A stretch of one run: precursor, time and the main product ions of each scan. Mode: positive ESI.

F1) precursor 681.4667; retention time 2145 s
663.4911 = 100; 625.4622 = 56; 561.4295 = 56; 543.3600 = 32; 557.4527 = 27; 545.4093 = 22; 607.4061 = 13; 393.3299 = 13; 501.5834 = 11; 259.0553 = 8; 664.5039 = 7; 624.4918 = 7; 251.0836 = 5; 597.4304 = 5; 184.0481 = 5; 411.4111 = 5; 519.5892 = 4; 199.0919 = 4; 673.1506 = 4; 551.2256 = 3; 277.0826 = 3; 395.3841 = 3; 185.0049 = 3; 279.1438 = 3; 229.0920 = 3; 500.5795 = 3; 569.4788 = 3; 377.3779 = 3; 606.4397 = 3; 262.2400 = 3; 567.4501 = 3; 267.3257 = 2; 263.2235 = 2; 242.9854 = 2; 186.0141 = 2; 397.1970 = 2

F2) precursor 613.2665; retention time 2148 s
596.1246 = 100; 557.3782 = 62; 239.1907 = 35; 327.2575 = 18; 339.9414 = 15; 501.3535 = 5; 596.7725 = 4; 594.6256 = 4; 556.5465 = 3; 269.1783 = 3

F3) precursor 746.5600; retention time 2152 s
184.0062 = 100; 388.2389 = 20; 185.0100 = 19; 605.5891 = 10; 186.0233 = 7; 728.4639 = 7; 359.2319 = 5; 386.1989 = 4; 622.5492 = 2; 729.3468 = 2

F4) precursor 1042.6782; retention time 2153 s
556.5781 = 100; 880.6824 = 31; 538.5504 = 26; 718.6550 = 16; 1024.7614 = 4

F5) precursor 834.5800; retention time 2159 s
647.4702 = 100; 183.9953 = 92; 747.5248 = 77; 649.5220 = 73; 676.4703 = 71; 563.3917 = 43; 692.4449 = 42; 675.4712 = 42; 788.6680 = 34; 748.4903 = 18; 816.6647 = 16; 689.5826 = 12; 184.9326 = 11; 632.4400 = 10; 674.5172 = 10; 650.4974 = 9; 627.5424 = 8; 646.5002 = 8; 704.5782 = 8; 648.4321 = 7; 207.9774 = 5; 817.6530 = 5; 549.4738 = 4; 720.5265 = 4; 678.5238 = 4; 186.0455 = 4; 775.5481 = 4; 718.5184 = 3; 736.5412 = 3; 677.4872 = 3; 760.6453 = 3; 565.3851 = 3; 494.3740 = 3; 522.4031 = 3; 508.4289 = 3; 503.3510 = 3

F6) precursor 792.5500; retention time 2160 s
607.5930 = 100; 184.0264 = 22; 606.5994 = 16; 651.5779 = 13; 605.6105 = 13; 774.6727 = 6; 733.5981 = 4; 608.2418 = 3

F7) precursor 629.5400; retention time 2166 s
341.2830 = 100; 342.2843 = 44; 345.2617 = 27; 343.2941 = 25; 271.1946 = 9; 289.1967 = 8; 573.4739 = 7; 611.4359 = 6; 267.2336 = 5; 555.5280 = 5; 327.2256 = 3; 163.1095 = 3; 173.0866 = 3; 612.4589 = 3; 203.1053 = 3; 175.1313 = 3; 205.1374 = 3; 215.1792 = 2; 201.1368 = 2; 346.3608 = 2; 145.0862 = 2; 269.2612 = 2; 161.1269 = 2

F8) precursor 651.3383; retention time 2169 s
634.2581 = 100; 595.3916 = 74; 295.2610 = 70; 321.9825 = 35; 341.2930 = 10; 184.0197 = 8; 632.7419 = 7; 277.2436 = 6; 539.3222 = 6; 357.0471 = 3; 459.3321 = 3; 193.0855 = 3; 594.4691 = 3; 367.3215 = 2

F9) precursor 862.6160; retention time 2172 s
184.0717 = 100; 207.9961 = 40; 236.0279 = 29; 120.9650 = 11; 264.2654 = 11; 775.5155 = 10; 538.5169 = 8; 677.5495 = 7; 283.0197 = 7; 185.0745 = 6; 812.0629 = 6; 182.1887 = 5; 194.9691 = 5; 573.1441 = 5; 277.7040 = 4; 649.5134 = 4; 684.9203 = 4; 778.2672 = 4; 271.8871 = 4; 450.8297 = 4; 816.1576 = 4; 459.0481 = 4; 135.8343 = 4; 124.9979 = 4; 277.7543 = 4; 675.5543 = 4; 126.0065 = 3; 270.8820 = 3; 542.1645 = 3; 542.1415 = 3

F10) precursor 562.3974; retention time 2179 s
544.5286 = 100; 545.4875 = 37; 506.4285 = 24; 475.1757 = 21; 316.3902 = 21; 270.2845 = 19; 288.2901 = 12; 325.3977 = 12; 551.3733 = 8; 516.5538 = 8; 532.5018 = 7; 324.3503 = 7; 556.7239 = 6; 326.3881 = 6; 341.2373 = 6; 440.4141 = 6; 503.0170 = 5; 460.1479 = 5; 221.1320 = 4; 492.3621 = 4; 527.4877 = 4; 515.5355 = 4; 367.3414 = 4; 553.8958 = 3; 199.2002 = 3; 390.3344 = 3; 526.4420 = 3; 534.4860 = 3; 298.3381 = 3; 309.1329 = 3; 518.3044 = 3; 438.3936 = 3; 505.5153 = 3; 546.2841 = 3; 207.2040 = 3; 421.2779 = 3

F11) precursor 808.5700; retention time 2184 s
184.0176 = 100; 650.4709 = 25; 184.9827 = 18; 621.4641 = 17; 666.4352 = 15; 537.3636 = 14; 649.5172 = 11; 762.6257 = 8; 790.6061 = 7; 185.9966 = 6; 808.5629 = 6; 482.4633 = 4; 606.4869 = 4; 620.6014 = 4; 749.6235 = 4; 623.6257 = 3; 648.4755 = 3; 667.6385 = 3; 678.4822 = 3; 791.6678 = 2; 222.0079 = 2; 654.6992 = 2

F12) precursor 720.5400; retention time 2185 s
184.0155 = 100; 336.1849 = 46; 184.9985 = 26; 385.2590 = 23; 702.5315 = 18; 364.2604 = 10; 185.9935 = 9; 362.2366 = 8; 579.5631 = 5; 596.4565 = 4; 360.2553 = 4; 357.2805 = 3; 703.4803 = 3; 359.2571 = 2

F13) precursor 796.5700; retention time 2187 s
184.0306 = 100; 185.0295 = 21; 655.6706 = 12; 459.2686 = 10; 778.5604 = 10; 186.0178 = 9; 779.6443 = 8; 436.2807 = 7; 611.6341 = 6; 523.5587 = 5; 737.6237 = 4; 628.5250 = 4; 405.3801 = 3; 361.2560 = 2; 583.6118 = 2

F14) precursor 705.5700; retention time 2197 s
184.0105 = 100; 185.0049 = 29; 687.5898 = 17; 186.0101 = 11

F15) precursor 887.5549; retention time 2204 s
283.0165 = 100; 184.0718 = 40; 605.5443 = 17; 341.3004 = 5; 185.0757 = 5; 752.2959 = 2; 95.0851 = 2; 203.0508 = 2; 287.2353 = 2; 104.1069 = 2; 265.0036 = 2

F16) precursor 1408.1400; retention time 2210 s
704.5944 = 100; 887.6648 = 72; 705.6047 = 56; 703.6460 = 55; 888.6721 = 54; 886.6439 = 27; 718.6205 = 5; 717.6488 = 4; 686.6027 = 3; 719.6794 = 2; 687.6611 = 2

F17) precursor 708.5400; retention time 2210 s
184.0720 = 100; 185.0755 = 26; 186.0762 = 12

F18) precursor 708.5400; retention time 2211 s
184.0219 = 100; 184.9986 = 32; 186.0147 = 15; 350.2105 = 8; 652.4412 = 8; 359.2203 = 2; 690.5092 = 2

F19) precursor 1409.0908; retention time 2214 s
890.6426 = 100; 889.6626 = 83; 706.5835 = 71; 707.5626 = 62; 704.6212 = 59; 703.6244 = 55; 720.6757 = 8; 721.6910 = 7; 888.8494 = 5; 705.6415 = 4; 887.7936 = 3; 886.8765 = 3; 891.5737 = 3; 685.7192 = 2; 810.7736 = 2; 717.5910 = 2; 830.6578 = 2

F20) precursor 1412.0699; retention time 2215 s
706.5892 = 100; 720.6497 = 16; 891.6582 = 13; 707.6631 = 12; 704.6501 = 11; 705.6426 = 8; 892.6417 = 8; 890.7070 = 8; 889.7323 = 8; 708.5806 = 7; 709.6580 = 4; 703.6085 = 4; 1353.0601 = 3

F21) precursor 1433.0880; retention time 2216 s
913.6221 = 100; 730.5687 = 83; 703.5809 = 67; 744.6760 = 9; 731.1902 = 4; 717.6842 = 4; 914.6177 = 3; 729.5437 = 2

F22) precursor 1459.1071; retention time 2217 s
939.6611 = 100; 756.5740 = 73; 703.6150 = 55; 770.5847 = 9; 940.2852 = 4; 880.6080 = 2; 717.6113 = 2

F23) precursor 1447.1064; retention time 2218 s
927.6256 = 100; 744.6080 = 70; 703.6024 = 52; 740.7401 = 6; 741.6840 = 6; 706.5927 = 5; 758.6086 = 5; 928.4097 = 3; 743.9541 = 3; 1388.2477 = 2; 717.6443 = 2

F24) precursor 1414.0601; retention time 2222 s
707.5709 = 100; 706.5646 = 62; 708.5771 = 56; 721.5900 = 14; 722.5686 = 8; 720.5925 = 7; 890.6344 = 7; 1355.1172 = 6; 891.6641 = 5; 892.7404 = 3; 709.5725 = 2; 889.6172 = 2

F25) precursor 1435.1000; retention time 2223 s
915.6597 = 100; 732.6010 = 75; 703.6191 = 56; 746.6100 = 8; 914.6815 = 6; 731.6715 = 5; 704.6419 = 4; 685.5970 = 3; 717.6481 = 2

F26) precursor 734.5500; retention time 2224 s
184.0322 = 100; 185.0119 = 25; 186.0340 = 11; 376.2528 = 9; 716.4833 = 2; 359.2734 = 2

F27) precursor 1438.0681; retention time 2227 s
732.5997 = 100; 706.5992 = 97; 746.6348 = 15; 720.6218 = 14; 917.7806 = 9; 915.7614 = 8; 705.8402 = 7; 734.6606 = 7; 733.6959 = 6; 1379.1141 = 6; 889.7390 = 5; 916.7334 = 5; 918.7709 = 5; 704.7272 = 4; 735.6637 = 3; 731.6730 = 3; 707.7681 = 3

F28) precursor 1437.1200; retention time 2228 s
916.6447 = 100; 733.5905 = 75; 917.6332 = 70; 704.5960 = 52; 734.5828 = 44; 732.6998 = 38; 915.6719 = 36; 703.6045 = 35; 705.5864 = 31; 731.6559 = 20; 707.6295 = 16; 706.6456 = 14; 730.5884 = 9; 747.6728 = 8; 748.6707 = 7; 717.6414 = 4; 746.6766 = 4; 1378.1643 = 3; 745.6809 = 3; 918.2877 = 3; 886.7573 = 2; 720.7291 = 2

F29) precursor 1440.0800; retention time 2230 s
733.5939 = 100; 707.5867 = 89; 734.5992 = 75; 732.5691 = 59; 706.5254 = 58; 708.5588 = 50; 747.5892 = 16; 721.7038 = 13; 1381.1340 = 13; 748.6039 = 9; 722.6803 = 9; 720.6327 = 8; 746.5724 = 7; 916.6281 = 6; 917.6019 = 6; 890.6658 = 5; 891.6672 = 3; 915.6838 = 3; 889.7559 = 2; 918.6954 = 2

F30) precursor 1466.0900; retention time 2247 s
733.5959 = 100; 734.5891 = 61; 732.5949 = 58; 747.6161 = 15; 748.5902 = 9; 746.6132 = 8; 1407.1733 = 6; 916.6619 = 6; 917.7356 = 4; 706.5844 = 3; 760.5929 = 3; 759.6183 = 3; 915.6378 = 3

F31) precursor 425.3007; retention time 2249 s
369.2646 = 100; 203.1058 = 34; 257.0913 = 25; 313.1512 = 19; 175.1107 = 7; 233.1539 = 5; 407.2951 = 4; 204.1005 = 4; 368.2715 = 3; 243.0880 = 3; 397.2920 = 3; 165.0309 = 3; 205.1190 = 2; 367.2513 = 2; 221.0969 = 2

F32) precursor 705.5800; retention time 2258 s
184.0717 = 100; 185.0751 = 24; 186.0765 = 11; 124.9986 = 4; 419.2239 = 2; 397.3237 = 2; 690.1788 = 2

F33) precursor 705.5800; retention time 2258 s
184.0452 = 100; 185.0512 = 32; 687.6120 = 15; 186.0447 = 13

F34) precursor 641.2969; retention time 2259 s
624.2230 = 100; 267.2209 = 65; 584.3489 = 46; 585.3389 = 22; 339.9661 = 21; 583.3434 = 5; 528.2568 = 4; 420.2309 = 3; 622.9460 = 3; 249.1815 = 3; 624.9762 = 3; 476.3101 = 2; 419.1966 = 2; 529.3047 = 2

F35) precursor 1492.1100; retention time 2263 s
759.5789 = 100; 733.5702 = 85; 760.5991 = 69; 732.5770 = 67; 758.5479 = 57; 734.5712 = 53; 774.6832 = 13; 747.6573 = 13; 1433.1625 = 12; 773.6573 = 10; 746.6287 = 10; 772.6500 = 10; 942.7146 = 6; 916.7336 = 4; 943.7076 = 4; 748.6637 = 4; 917.7323 = 3; 818.6649 = 2

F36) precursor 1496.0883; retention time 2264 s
764.5939 = 100; 732.5869 = 81; 778.5733 = 12; 746.6729 = 12; 790.6442 = 7; 915.6066 = 6; 1437.1736 = 5; 706.5679 = 4; 947.6473 = 4

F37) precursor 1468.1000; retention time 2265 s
184.0719 = 100; 185.0756 = 19; 186.0763 = 10; 124.9984 = 2

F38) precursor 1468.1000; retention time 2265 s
734.5969 = 100; 735.6155 = 78; 733.5905 = 74; 736.5931 = 34; 732.6122 = 27; 749.6249 = 14; 748.6537 = 13; 764.6734 = 12; 747.7838 = 12; 765.6434 = 12; 948.7905 = 11; 947.7188 = 10; 1409.1260 = 9; 918.7443 = 8; 707.5632 = 6; 704.5800 = 5; 917.8097 = 5; 750.6279 = 4; 703.6397 = 4; 706.7051 = 4; 762.6111 = 4; 761.5957 = 3; 708.5704 = 3; 760.6121 = 3; 916.8512 = 3; 746.5430 = 2; 759.6584 = 2; 779.6874 = 2; 919.7057 = 2

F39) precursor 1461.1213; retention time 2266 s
941.6522 = 100; 758.5846 = 88; 703.5793 = 48; 915.7113 = 13; 729.6401 = 12; 732.6979 = 12; 772.7032 = 8; 755.6614 = 6; 717.6730 = 4; 861.7386 = 3; 754.5163 = 3; 1402.1217 = 2; 728.5365 = 2; 759.5120 = 2

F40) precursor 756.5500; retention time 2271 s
184.0396 = 100; 697.5163 = 91; 696.4949 = 44; 573.5038 = 13; 572.5157 = 7; 695.4965 = 3; 571.5593 = 3

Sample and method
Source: Homo sapiens
Instrument: LTQ Orbitrap Velos
Preparation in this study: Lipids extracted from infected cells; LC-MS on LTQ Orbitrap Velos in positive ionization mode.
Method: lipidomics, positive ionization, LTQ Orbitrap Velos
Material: cells
Strain: 2B4
Time: 36 h post-infection
Dose: MOI 5
Treatment: icSARS-CoV infection
Title: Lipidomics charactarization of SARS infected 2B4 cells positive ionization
